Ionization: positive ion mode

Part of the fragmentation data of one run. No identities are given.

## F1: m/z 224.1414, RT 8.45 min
77.0391	0.12
85.0949	0.05
91.0546	0.47
92.0575	0.09
93.0698	0.64
93.1008	0.06
95.0578	0.05
103.0543	0.14
114.9808	0.06
119.0499	0.11
120.0536	0.06
121.0678	0.43
134.9687	0.07
143.0282	0.05
163.0712	0.05
165.0565	1.00
166.0579	0.25
167.0499	0.07
193.0799	0.06
194.0063	0.05
201.9757	0.05
209.0994	0.05

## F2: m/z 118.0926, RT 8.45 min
91.0678	0.48
104.8594	0.34
107.0195	0.45
109.1489	0.28
114.0422	1.00

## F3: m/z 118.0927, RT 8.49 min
95.6468	0.18
96.5291	1.00
101.5023	0.26
104.4412	0.28
113.9751	0.56

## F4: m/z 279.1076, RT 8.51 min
111.0421	0.11
121.0281	0.18
130.9793	0.15
135.9516	0.11
148.9852	0.14
149.0244	1.00
149.0453	0.12
153.9539	0.11
154.0748	0.10
158.9729	0.21
162.9697	0.10
163.9758	0.15
176.9865	0.92
178.9860	0.16
178.9972	0.36
195.0017	0.09
201.0449	0.17
202.9972	0.20
219.0565	0.44
219.1131	0.18
237.1495	0.10
238.0437	0.09

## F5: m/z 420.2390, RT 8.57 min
106.0627	0.20
144.0781	0.22
159.0948	0.35
160.0772	0.49
161.0803	0.27
163.0755	0.67
163.0879	0.34
172.0740	0.31
183.1062	0.19
196.1037	0.22
214.1278	0.25
228.1337	0.46
243.0962	0.22
256.1344	0.27
268.0362	0.18
273.1491	0.25
274.1265	0.36
274.1426	1.00
291.1733	0.21
309.9780	0.19
357.1873	0.19
384.1948	0.22

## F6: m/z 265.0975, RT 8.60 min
92.0554	0.29
94.0619	0.34
94.0697	0.54
97.0321	0.20
120.0452	0.91
120.0972	0.19
121.0453	0.21
121.0530	0.18
132.0470	0.29
145.0454	0.22
146.0002	0.19
150.9792	0.18
152.9299	0.17
163.9658	0.18
175.0912	0.32
176.9801	0.30
206.0822	0.17
214.9370	0.20
219.0763	1.00
219.0932	0.34
247.1156	0.31
250.1812	0.20

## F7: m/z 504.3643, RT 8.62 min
89.0626	0.27
92.0551	0.16
119.0844	0.17
143.1147	0.24
147.0954	0.16
218.1267	0.18
280.1858	0.19
288.1076	0.17
290.2109	0.17
297.0732	0.19
309.2266	0.17
316.1618	0.18
347.1230	0.17
370.0970	0.23
382.0031	0.20
414.7418	0.18
428.2367	0.17
444.8939	0.18
460.9747	0.18
487.3109	1.00
487.3298	0.57
488.3152	0.30

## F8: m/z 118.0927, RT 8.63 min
87.0030	1.00
88.0388	0.44
90.0524	0.65
90.9042	0.27
102.0118	0.76
107.9035	0.16
111.9844	0.67

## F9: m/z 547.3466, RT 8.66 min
120.0838	0.13
163.0380	0.15
184.0679	0.30
197.0158	0.14
201.0978	0.14
264.0197	0.18
274.1179	0.12
275.1606	0.16
290.2292	0.14
301.8973	0.13
304.0316	0.18
364.2483	0.20
411.1674	0.13
487.2345	0.16
488.2343	0.20
489.2539	0.13
503.9139	0.19
513.3196	0.13
531.0864	0.13
531.3052	0.16
531.3430	1.00
532.3551	0.24

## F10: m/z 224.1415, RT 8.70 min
79.0534	0.09
79.0643	0.04
84.9636	0.04
91.0534	0.52
93.0718	0.26
93.0920	0.05
102.0459	0.05
103.0547	0.10
103.0737	0.04
110.0769	0.04
119.0495	0.23
120.0553	0.05
121.0645	0.15
124.0805	0.04
132.9577	0.05
135.0420	0.09
161.0134	0.04
164.0403	0.05
165.0555	1.00
166.0542	0.27
202.9429	0.04
205.1734	0.04

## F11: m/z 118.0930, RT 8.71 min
100.1189	0.19
105.0381	1.00
114.0471	0.84
115.0580	0.73

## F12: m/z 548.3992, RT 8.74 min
89.0590	0.17
133.0857	0.09
179.1280	0.05
184.0779	0.09
203.0454	0.08
232.1072	0.07
233.1355	0.05
266.1174	0.07
275.1682	0.05
290.2136	0.05
334.8104	0.05
402.1504	0.05
434.0011	0.07
468.1145	0.05
484.9664	0.06
513.3325	0.07
515.8929	0.05
531.3347	1.00
531.3588	0.16
532.3395	0.24
532.3672	0.08
533.3403	0.06

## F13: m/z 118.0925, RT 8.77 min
91.9479	0.44
93.9565	0.91
105.0523	0.31
105.0711	0.41
113.9653	0.84
115.0120	1.00
116.0140	0.81

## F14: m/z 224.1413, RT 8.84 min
91.0544	0.50
91.0722	0.06
92.0683	0.07
93.0717	0.63
103.0473	0.08
105.9296	0.05
115.0580	0.05
119.0507	0.20
121.0653	0.67
122.0683	0.26
124.9996	0.06
132.9595	0.05
133.0054	0.06
133.1025	0.05
136.0504	0.06
160.0727	0.06
165.0557	1.00
165.1067	0.07
166.0604	0.12
167.0658	0.10
181.9707	0.05
184.9877	0.06

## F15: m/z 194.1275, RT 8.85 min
83.0610	0.06
84.0250	0.03
89.0371	0.12
90.9057	0.05
104.0567	0.08
105.0702	0.10
107.0495	0.59
107.0718	0.05
111.0492	0.03
118.9124	0.07
122.0410	0.03
133.0663	0.29
135.0452	1.00
135.0737	0.08
136.0440	0.13
138.0602	0.14
150.0285	0.07
175.0416	0.06
176.0763	0.13
177.0524	0.07
179.0768	0.06
190.9671	0.07

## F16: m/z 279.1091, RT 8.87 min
118.9444	0.11
131.9777	0.12
133.0206	0.12
135.9524	0.14
136.9521	0.18
148.9924	0.24
149.0238	0.94
154.0765	0.12
158.9733	0.26
171.0349	0.15
176.9828	1.00
177.9743	0.14
179.0036	0.19
194.9924	0.15
200.0030	0.15
201.0468	0.11
203.0007	0.34
205.0146	0.13
210.0302	0.10
219.0591	0.54
221.0493	0.12
223.0262	0.13

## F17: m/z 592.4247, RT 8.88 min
87.0519	0.06
89.0596	0.17
99.0830	0.11
110.0673	0.11
131.0722	0.06
133.0914	0.09
133.1025	0.12
143.1069	0.06
208.9157	0.06
248.0839	0.06
313.1368	0.06
322.9673	0.10
401.7238	0.06
506.1963	0.07
523.0699	0.06
550.0958	0.07
575.3634	1.00
575.4174	0.07
575.4387	0.07
576.3708	0.28
577.3936	0.06
590.2451	0.10

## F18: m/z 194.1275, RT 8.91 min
77.0384	0.08
94.8997	0.09
103.0566	0.07
105.0664	0.06
106.0793	0.08
107.0490	0.41
107.0623	0.15
107.0813	0.09
110.0718	0.14
117.0568	0.07
118.0643	0.08
133.1008	0.07
134.0615	0.09
134.1005	0.06
135.0467	1.00
135.9451	0.08
136.0486	0.09
136.0726	0.19
149.0139	0.07
150.0923	0.47
176.0639	0.08
183.9876	0.08

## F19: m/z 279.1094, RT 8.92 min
134.0863	0.13
135.9507	0.21
149.0225	1.00
150.0296	0.18
153.9536	0.49
154.9559	0.23
154.9777	0.19
159.9836	0.12
160.0688	0.14
167.9374	0.12
173.0473	0.22
176.9841	0.62
179.0051	0.12
183.0355	0.38
184.0388	0.17
195.0162	0.12
196.0074	0.24
197.0072	0.17
201.0495	0.34
219.0556	0.14
219.0742	0.25
236.0382	0.21

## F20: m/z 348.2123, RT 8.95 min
84.0440	0.08
94.0647	0.10
106.0632	0.13
117.0581	0.13
118.0653	0.56
119.0708	0.09
130.0654	0.08
131.0719	0.10
132.0797	0.17
144.0833	0.09
146.0644	0.27
147.0620	0.08
159.0681	0.10
160.0759	0.16
169.0878	0.08
174.1281	0.36
202.1233	1.00
203.1298	0.34
203.1530	0.09
204.1342	0.09
219.1498	0.43
284.1810	0.08

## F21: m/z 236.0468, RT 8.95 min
106.9926	0.26
117.9562	0.24
124.9996	0.48
125.0060	1.00
125.0150	0.24
134.9845	0.46
146.0612	0.21
147.0193	0.22
149.0195	0.21
158.9726	0.25
159.0749	0.34
161.1358	0.27
162.0076	0.26
174.9910	0.28
175.0173	0.36
177.9907	0.23
178.0989	0.23
178.9764	0.23
183.9668	0.24
194.0383	0.21
205.0725	0.28
208.9290	0.25

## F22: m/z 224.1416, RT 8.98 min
79.0534	0.06
80.0542	0.06
91.0563	0.42
91.0700	0.12
93.0694	0.82
94.0745	0.17
103.0485	0.10
118.0410	0.07
120.0503	0.06
121.0655	0.42
127.0395	0.05
135.0417	0.06
149.0241	0.12
151.1180	0.06
155.9739	0.06
163.0369	0.11
163.0693	0.06
164.0521	0.06
165.0524	1.00
165.0707	0.29
177.9559	0.05
222.1104	0.06

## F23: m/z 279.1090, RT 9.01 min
118.9442	0.48
121.0261	0.20
133.0145	0.21
135.9472	0.31
136.9447	0.22
136.9909	0.22
148.9862	0.18
149.0242	1.00
153.9570	0.33
158.9733	0.16
161.1291	0.16
163.9990	0.16
167.0320	0.19
176.9844	0.89
177.9926	0.17
178.9992	0.39
195.0016	0.15
201.0489	0.47
219.0577	0.46
219.0697	0.18
220.0592	0.25
238.0508	0.15

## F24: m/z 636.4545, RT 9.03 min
89.0615	0.12
120.0805	0.11
201.1564	0.11
203.0236	0.11
219.9301	0.13
242.1141	0.11
275.1754	0.18
283.1300	0.12
288.0998	0.13
293.1878	0.17
327.8803	0.11
355.1261	0.11
357.8835	0.12
509.5565	0.12
514.2114	0.12
562.8284	0.11
586.1818	0.12
612.8109	0.11
619.3671	0.26
619.3934	1.00
620.3920	0.17
621.3837	0.23

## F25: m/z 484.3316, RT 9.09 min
89.0384	0.33
107.0496	0.26
110.0701	0.63
123.0425	0.32
156.0727	0.49
178.0765	0.29
184.0738	1.00
208.1266	0.25
209.0928	0.26
255.9418	0.48
260.9361	0.48
264.9250	0.29
285.9343	0.31
296.9387	0.26
327.2264	0.26
358.1124	0.44
382.0576	0.33
387.8272	0.32
435.9629	0.26
440.8895	0.26
446.2964	0.27
470.1470	0.29

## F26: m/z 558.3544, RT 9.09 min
118.0864	0.19
143.0270	0.27
156.0408	0.07
169.0633	0.16
169.0809	0.10
182.0770	0.09
185.0765	0.13
190.0754	0.07
198.1412	0.07
201.0909	0.33
202.1022	0.16
415.1847	0.07
496.3104	0.08
496.3303	0.08
498.3176	0.10
514.2974	0.11
514.3318	1.00
515.3280	0.19
515.3359	0.18
515.3510	0.14
516.2977	0.09
539.7613	0.07

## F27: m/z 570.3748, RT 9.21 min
95.0504	0.03
99.0465	0.03
104.1052	0.03
125.0022	0.05
149.1392	0.03
184.0736	1.00
184.0932	0.14
202.0563	0.03
217.9550	0.03
229.1750	0.05
269.1733	0.06
313.2696	0.06
323.0611	0.04
351.2478	0.13
414.1466	0.07
452.2404	0.08
453.2393	0.05
514.5933	0.03
550.2933	0.03
552.3300	0.12
568.2951	0.06
570.3773	0.04

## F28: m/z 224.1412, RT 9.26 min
89.0326	0.06
91.0531	0.37
91.0626	0.20
91.9626	0.06
93.0697	0.46
94.0750	0.10
102.0443	0.12
102.9463	0.07
103.0586	0.12
115.9761	0.06
117.9811	0.06
118.9542	0.06
119.0494	0.06
121.0659	1.00
148.9784	0.06
165.0561	1.00
165.0870	0.06
166.0561	0.06
166.0759	0.06
187.9624	0.07
221.0735	0.07
222.1035	0.07

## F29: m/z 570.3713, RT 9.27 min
86.0971	0.06
104.1076	0.03
124.9997	0.03
126.0029	0.02
184.0740	1.00
185.0733	0.03
185.0849	0.03
229.1468	0.04
269.1753	0.03
282.1289	0.02
412.2155	0.04
414.1553	0.05
436.1715	0.03
452.2421	0.05
454.1728	0.03
454.1862	0.04
518.2751	0.03
525.3480	0.03
536.2574	0.05
552.3295	0.06
553.3361	0.04
555.2781	0.03

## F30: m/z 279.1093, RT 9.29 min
80.0542	0.19
90.9485	0.28
91.0517	0.19
135.9440	0.28
148.9879	0.77
149.0226	0.69
151.1113	0.31
153.9572	0.39
158.9748	0.83
162.9696	0.28
176.9849	1.00
177.9865	0.58
179.0036	0.32
183.0347	0.21
196.0061	0.32
199.9998	0.19
201.0578	0.31
202.0992	0.43
205.0133	0.19
219.0532	0.71
236.0295	0.23
238.0506	0.50
